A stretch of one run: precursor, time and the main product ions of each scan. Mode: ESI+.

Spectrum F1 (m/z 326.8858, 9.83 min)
90.955:6 90.977:100 92.983:5 116.968:6 150.063:3 150.085:4 158.963:99 164.928:12 176.971:5 190.898:6 191.901:3 213.141:7 222.856:4 237.087:4 237.108:3 245.875:4 261.889:7 268.107:3 270.210:3 304.913:3 325.162:4

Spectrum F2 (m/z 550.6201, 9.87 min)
90.977:1 107.961:2 108.963:1 124.938:2 158.963:2 185.895:2 216.923:3 220.809:2 226.948:2 237.242:1 243.156:1 244.948:1 276.891:1 280.903:2 298.350:4 299.345:5 324.796:1 337.114:3 342.027:2 354.890:1 357.891:1 369.087:1 383.204:1 416.854:1 423.010:1 478.211:1 483.115:1 487.010:2 489.291:1 512.392:2 519.821:1 531.535:1 548.331:1 548.405:1 548.596:1 550.627:100

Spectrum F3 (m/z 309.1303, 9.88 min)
99.043:4 106.951:6 140.070:12 140.959:7 152.962:7 175.035:8 181.084:4 183.090:5 189.162:8 191.113:6 226.954:8 227.093:4 228.154:6 241.040:7 251.128:4 252.165:5 253.126:8 268.973:5 307.179:7 309.130:100

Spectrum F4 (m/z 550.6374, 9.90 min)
80.951:2 90.973:1 158.962:1 216.921:2 226.915:1 226.964:2 251.990:1 259.012:1 264.975:1 278.281:1 298.348:12 311.932:1 342.763:2 344.028:1 345.994:1 347.257:1 362.965:1 377.103:1 381.003:1 383.047:2 398.816:1 414.151:1 419.988:1 452.872:1 456.908:1 481.135:1 503.327:1 534.337:1 534.509:1 536.060:1 547.301:1 547.361:1 549.008:1 550.631:100

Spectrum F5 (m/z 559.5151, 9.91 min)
80.949:10 90.979:7 115.961:6 123.041:7 158.967:37 159.968:5 161.019:6 165.055:8 190.907:7 190.987:13 200.948:6 203.051:7 216.924:6 217.079:6 226.951:29 229.990:8 261.177:6 270.011:5 295.118:7 322.030:8 322.974:11 327.880:8 352.903:17 354.058:5 365.137:8 391.948:8 413.203:9 470.299:6 491.975:10 492.980:5 494.973:5 500.379:5 531.888:8 557.415:6 557.531:9 559.521:100

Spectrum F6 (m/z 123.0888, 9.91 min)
81.935:71 83.052:100

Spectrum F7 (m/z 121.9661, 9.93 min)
121.074:4 121.965:100 122.098:15

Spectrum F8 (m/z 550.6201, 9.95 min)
158.962:10 184.877:9 208.958:8 216.919:8 226.949:9 258.890:17 286.992:8 298.349:100 298.854:9 299.352:41 301.911:9 319.016:10 321.188:10 369.789:11 375.275:16 382.901:9 383.015:10 383.097:12 412.965:10 413.264:8 416.973:16 429.198:8 471.242:9 479.119:9 479.316:9 479.945:9 481.202:11 487.002:17 502.302:13 516.864:10 534.527:10 547.339:15 547.514:15 548.336:14 548.521:8

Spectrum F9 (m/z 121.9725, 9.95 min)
120.986:6 121.966:100 122.072:5 122.096:19

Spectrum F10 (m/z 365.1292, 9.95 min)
85.029:8 90.977:51 158.967:34 226.950:100 227.956:19 243.008:7 243.092:8 252.893:5 281.061:8 305.166:5 315.170:5 340.972:7 343.991:5 363.140:5 363.212:9 363.334:7

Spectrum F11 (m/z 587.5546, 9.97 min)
80.948:3 90.978:4 115.962:4 158.964:12 197.115:5 209.077:5 225.021:4 226.956:8 240.096:3 245.947:3 253.069:3 261.177:5 282.286:4 300.277:3 305.307:5 314.849:4 317.891:6 319.148:3 352.999:4 354.898:6 365.198:4 420.879:4 420.943:3 437.198:3 447.978:3 461.279:3 475.976:4 505.008:4 518.883:4 523.224:4 584.596:3 585.296:3 587.548:100

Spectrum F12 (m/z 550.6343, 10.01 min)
80.949:2 120.981:2 216.916:1 226.950:6 243.944:1 245.992:2 246.964:2 258.899:2 264.270:2 267.115:1 296.330:4 298.255:3 298.345:16 299.337:2 300.001:1 300.347:2 316.846:2 327.229:2 329.175:2 345.226:2 351.015:2 379.908:2 383.003:1 417.219:2 421.288:2 438.946:2 443.507:2 479.978:1 481.228:1 486.272:1 491.307:1 504.518:2 536.429:2 547.342:2 550.629:100

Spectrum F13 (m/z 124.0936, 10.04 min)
83.062:100 84.053:50 84.081:56 116.973:64

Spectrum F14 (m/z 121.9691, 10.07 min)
95.062:100 100.949:96

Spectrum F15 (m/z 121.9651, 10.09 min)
120.987:5 121.966:100 122.096:27

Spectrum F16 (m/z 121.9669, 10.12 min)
113.070:7 121.965:100

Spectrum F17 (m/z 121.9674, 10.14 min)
80.940:8 81.066:11 121.966:100

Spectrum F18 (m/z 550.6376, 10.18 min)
90.973:13 158.960:29 190.964:27 201.087:16 216.923:19 218.917:21 226.954:13 230.977:17 242.940:13 243.943:17 249.141:27 256.156:18 282.288:20 290.959:22 297.340:15 298.017:22 298.346:100 299.348:70 299.946:25 303.375:24 345.233:16 354.093:17 380.981:17 412.897:17 452.010:24 482.209:17 483.009:20 483.075:15 483.223:17 491.334:14 530.302:24 530.348:19 545.927:17 548.411:21 548.535:35 548.593:13

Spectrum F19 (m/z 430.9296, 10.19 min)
90.977:23 110.030:3 158.964:24 165.094:8 190.905:3 226.949:100 270.950:4 283.165:4 294.933:4 359.300:6 403.962:3 416.784:3 429.231:4 429.280:4 429.309:5 429.365:8

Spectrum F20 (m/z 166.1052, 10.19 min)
80.027:13 80.945:8 83.061:20 107.049:10 109.073:9 124.087:100 125.093:22 148.083:8 149.039:7 149.085:8

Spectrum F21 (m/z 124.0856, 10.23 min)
83.060:2 84.054:1 96.084:1 108.083:1 124.087:100

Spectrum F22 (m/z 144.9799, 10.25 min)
121.966:100 123.964:5 131.961:10 144.982:21

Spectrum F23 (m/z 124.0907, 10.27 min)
82.064:1 83.060:1 107.054:1 124.087:100

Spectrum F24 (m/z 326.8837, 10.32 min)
90.956:5 90.976:100 91.979:8 104.010:4 107.966:5 108.983:4 120.984:6 158.963:67 159.969:5 189.074:7 190.019:5 190.904:10 191.023:6 200.844:5 208.912:11 215.046:4 255.165:5 256.941:3 257.124:6 259.018:3 261.139:5 279.909:6 282.000:4 283.055:4 284.904:5 285.156:6 286.986:4 310.252:5 325.340:4 326.880:4

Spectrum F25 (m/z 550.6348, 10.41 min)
105.071:2 132.985:1 158.963:1 181.090:1 211.010:1 218.926:1 227.123:1 261.065:1 276.950:1 279.057:1 280.975:1 282.277:3 286.910:2 296.328:2 298.346:9 322.189:1 345.252:2 346.247:2 354.298:1 367.063:1 370.961:1 413.884:1 416.963:1 468.995:1 472.329:1 479.156:1 481.202:2 485.366:1 491.382:1 512.811:1 530.343:1 530.725:1 547.355:1 548.563:1 548.637:1 550.629:100

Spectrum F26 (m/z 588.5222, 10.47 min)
80.946:33 90.968:44 152.007:31 179.939:33 182.050:44 214.028:66 215.027:31 216.920:75 218.917:81 226.956:83 233.173:42 243.052:30 252.879:28 255.024:31 256.971:34 257.150:34 260.955:36 262.201:31 268.932:55 272.957:33 284.920:48 285.271:25 291.311:25 320.957:25 324.886:39 337.067:27 352.891:100 354.908:30 361.345:38 373.051:30 392.975:42 418.986:39 453.044:31 456.928:30 518.962:30 585.498:31

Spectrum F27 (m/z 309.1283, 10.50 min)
90.975:6 122.032:8 140.974:6 170.965:11 172.983:8 176.047:6 177.084:6 213.982:6 221.125:6 226.964:12 240.967:7 263.958:6 307.148:14 309.130:100

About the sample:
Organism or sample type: Homo sapiens
Mass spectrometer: impact
Run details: method: C18 reverse phase, ESI positive, Maxis Impact HD; material: feces; extract: ethanol-water (9:1); time: day 18; clinical group: healthy
Dataset: Malawi Legume Study
